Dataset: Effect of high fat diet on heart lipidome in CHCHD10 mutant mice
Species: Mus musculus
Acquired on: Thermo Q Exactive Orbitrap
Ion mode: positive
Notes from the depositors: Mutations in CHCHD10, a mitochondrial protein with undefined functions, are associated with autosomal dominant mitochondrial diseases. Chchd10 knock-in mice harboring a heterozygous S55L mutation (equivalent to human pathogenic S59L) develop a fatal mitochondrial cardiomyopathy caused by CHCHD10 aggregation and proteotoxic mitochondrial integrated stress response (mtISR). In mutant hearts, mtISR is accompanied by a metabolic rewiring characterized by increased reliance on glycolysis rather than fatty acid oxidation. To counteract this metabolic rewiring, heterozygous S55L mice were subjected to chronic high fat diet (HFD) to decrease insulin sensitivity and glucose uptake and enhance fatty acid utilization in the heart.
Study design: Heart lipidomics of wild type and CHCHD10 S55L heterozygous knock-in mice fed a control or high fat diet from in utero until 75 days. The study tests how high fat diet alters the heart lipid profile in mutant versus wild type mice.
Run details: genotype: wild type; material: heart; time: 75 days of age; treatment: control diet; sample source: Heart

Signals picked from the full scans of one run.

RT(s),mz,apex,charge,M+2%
1002,887.5625,1.4e8,1,18
1003,904.5889,3.1e8,1,16
1003,627.5336,3.0e8,1,10
1003,729.5893,3.5e7,1,11
1003,820.5826,1.8e7,1,21
1004,808.5830,2.0e9,1,15
1008,764.5213,1.2e9,1,13
1008,623.5026,1.9e7,1,9
1008,653.5492,7.3e6,1,-
1009,834.5983,1.1e8,1,17
1009,930.6039,7.8e6,1,-
1010,786.5022,8.9e6,1,-
1011,812.5179,7.8e6,1,-
1013,790.5368,9.5e8,1,14
1013,748.5259,6.6e6,-,-
1015,649.5184,1.2e7,1,-
1016,790.5721,9.3e8,1,15
1018,758.5684,4.9e9,1,12
1018,780.5509,1.6e7,1,-
1023,812.5425,5.3e7,1,15
1023,603.5339,4.7e7,1,12
1023,880.5896,3.6e7,1,16
1023,863.5630,2.2e7,1,14
1023,759.5152,1.0e7,-,-
1024,577.5182,1.4e8,1,8
1024,766.5576,7.0e7,1,11
1024,749.5326,2.8e7,1,10
1024,784.5233,1.2e7,1,-
1026,784.5835,2.3e9,1,13
1026,820.5829,1.0e8,1,19
1026,816.5878,1.0e8,1,-
1026,838.5567,2.0e7,1,13
1028,846.5980,7.7e6,1,23
1035,705.5894,6.5e7,1,11
1035,796.5821,2.2e7,1,15
1038,792.5886,6.0e8,1,13
1038,740.5215,2.9e8,1,12
1038,762.5037,8.5e6,1,-
1040,788.5467,1.7e7,1,-
1040,860.6149,1.7e7,1,21
1041,808.5835,2.0e9,1,17
1041,818.6034,7.8e7,1,13
1041,830.5658,1.4e7,1,-
1042,720.5527,3.6e7,1,12
1044,766.5375,5.6e8,1,12
1044,625.5185,8.9e6,1,-
1046,753.6125,3.3e8,1,12
1046,834.5987,2.2e8,1,-
1046,752.6059,2.2e7,-,-
1047,717.5893,2.0e7,1,12
1048,906.6048,3.3e7,1,18
1048,792.5536,2.9e7,1,14
1048,889.5786,1.6e7,1,17
1049,629.5493,3.8e7,1,9
1050,766.5727,7.6e8,1,13
1051,746.5685,7.5e7,1,12
1053,603.5339,2.7e7,1,11
1054,804.5876,1.6e7,1,10
1055,792.5882,4.7e8,1,-
1056,796.5829,1.9e8,1,14
1057,716.5214,1.5e8,1,11
1057,822.5984,3.3e7,1,17
1057,774.5899,7.7e6,-,-
1058,692.5580,1.0e7,1,10
1059,770.5082,2.0e7,1,13
1061,743.6053,1.2e7,1,13
1061,607.5077,1.1e7,1,17
1062,748.5266,1.6e9,1,13
1063,778.5358,4.3e7,1,15
1064,742.5378,1.3e8,1,12
1064,838.5573,7.6e7,1,14
1067,774.5417,6.5e8,1,14
1067,814.5576,1.8e7,1,-
1067,718.5732,1.2e7,1,11
1069,768.5886,1.9e8,1,13
1069,796.5254,1.2e7,1,15
1070,742.5732,2.1e8,1,12
1070,794.6039,1.7e8,1,13
1070,804.5881,1.6e7,1,23
1071,772.5837,1.2e8,1,9
1071,799.6038,1.0e7,1,-
1073,810.5992,3.0e8,1,15
1074,860.6141,5.8e7,1,16
1074,820.6206,8.6e6,1,-
1075,856.5806,3.1e7,1,-
1077,834.5993,6.6e9,1,16
1079,766.5368,2.3e8,1,14
1079,906.6047,8.3e6,1,-
1080,629.5482,1.0e7,-,-
1082,536.1646,6.1e6,1,37
1084,792.5525,2.6e8,1,13
1084,711.5650,7.8e7,1,10
1085,550.6273,6.6e6,1,-
1087,769.5510,9.2e6,1,-
1088,792.5883,2.2e8,1,-
1088,744.5886,1.0e8,1,11
1088,818.6039,1.6e7,1,-
1089,770.6034,2.8e7,1,9
1089,746.5086,7.0e6,1,-
1090,724.5266,2.8e8,1,10
1090,754.5366,2.1e7,1,-
1090,756.5496,1.2e7,1,-
1092,772.5238,6.8e6,1,-
1092,762.5388,6.2e6,1,-
1093,734.5684,1.7e9,1,11
1093,822.5987,2.1e7,1,17
1094,750.5422,2.5e8,1,13
1094,840.5727,2.1e7,1,17
1094,799.6019,6.4e6,1,-
1096,782.5655,2.2e7,1,-
1097,760.5838,4.8e9,1,13
1098,731.6052,1.9e8,1,12
1098,531.5470,4.0e7,1,7
1098,776.5571,2.6e7,1,13
1100,513.5365,6.4e7,1,6
1103,832.5801,1.8e7,1,-
1104,810.5992,5.1e9,1,15
1108,836.6140,7.0e8,1,16
1109,818.5671,2.8e7,1,-
1110,792.4909,1.1e7,-,-
1111,757.6207,1.6e8,1,12
1111,700.5263,3.5e7,1,10
1111,762.5422,2.2e7,1,18
1111,753.5604,7.8e6,1,-
1111,893.6711,6.9e6,1,-
1112,792.5524,3.2e9,1,14
1112,651.5338,4.4e7,1,13
1112,814.5338,1.6e7,1,13
1116,726.5424,2.5e7,1,13
1116,790.5581,1.9e7,1,-
1118,605.5492,9.3e6,-,-
1119,818.6035,6.8e7,1,-
1119,794.6025,4.8e7,1,-
1120,786.5996,5.2e9,1,13
1120,606.5529,6.6e6,-,-
1124,848.6144,1.2e8,1,16
1124,787.6624,9.7e6,-,-
1125,808.5801,3.1e7,1,-
1125,780.5516,8.9e6,1,-
1126,750.5421,2.0e8,1,14
1129,718.5368,5.4e7,1,11
1129,776.5575,4.1e7,1,-
1129,824.6145,2.3e7,1,17
1129,682.5389,1.0e7,1,16
1131,862.6296,2.3e8,1,17
1133,796.6189,4.2e7,1,14
1134,820.6195,4.4e7,1,-
1134,627.5334,3.9e7,1,11
1134,790.5317,1.8e7,1,-
1134,869.6700,6.6e6,1,-
1135,768.5524,2.4e9,1,13
1136,836.6144,2.2e9,1,16
1136,733.6205,1.3e7,1,15
1136,738.5431,7.0e6,1,-
1137,794.5672,1.2e8,1,12
1139,748.5836,2.3e7,1,14
1141,812.6147,1.4e9,1,14
1141,718.5730,5.5e7,1,-
1141,790.6096,1.8e7,1,-
1142,858.5957,7.1e6,1,23
1143,774.5992,1.5e8,1,13
1143,744.5886,1.4e8,1,-
1144,745.6207,9.6e7,1,12
1144,794.6045,5.9e7,1,-
1145,824.6144,1.5e8,1,15
1148,766.5350,8.8e6,1,-
1149,850.6295,2.1e7,1,18
1150,744.5533,4.4e8,1,12
1150,520.5083,1.8e7,1,10
1150,603.5347,1.1e7,1,12
1151,802.5731,2.7e7,1,15
1151,538.5188,9.9e6,1,10
1152,720.5890,1.3e8,1,12
1152,806.5677,5.2e7,1,16
1152,783.5717,7.5e6,-,-
1154,776.5576,1.2e9,1,14
1154,752.5576,9.6e7,1,-
1154,771.6366,5.5e7,1,10
1154,635.5386,7.1e6,1,-
1154,582.5081,7.0e6,1,-
1155,746.6043,1.7e8,1,12
1155,658.5392,1.0e7,1,14
1157,798.5390,1.9e7,1,16
1158,796.6191,3.9e7,1,15
1158,888.6462,8.4e6,1,18
1158,684.5552,8.4e6,1,16
1159,770.6048,2.1e7,1,-
1159,822.6350,1.5e7,1,9
1159,608.5243,1.3e7,1,10
1160,800.6145,1.6e8,1,12
1160,610.1833,2.8e7,1,38
1160,860.6124,6.4e6,1,-
1162,838.6300,7.4e8,1,15
1162,862.6298,1.1e8,1,-
1162,820.5834,2.1e7,1,23
1164,766.6102,8.8e6,1,15
1165,794.5682,1.2e9,1,14
1165,653.5493,1.7e7,1,11
1166,816.5498,2.0e7,1,16
1168,770.5684,7.1e7,1,12
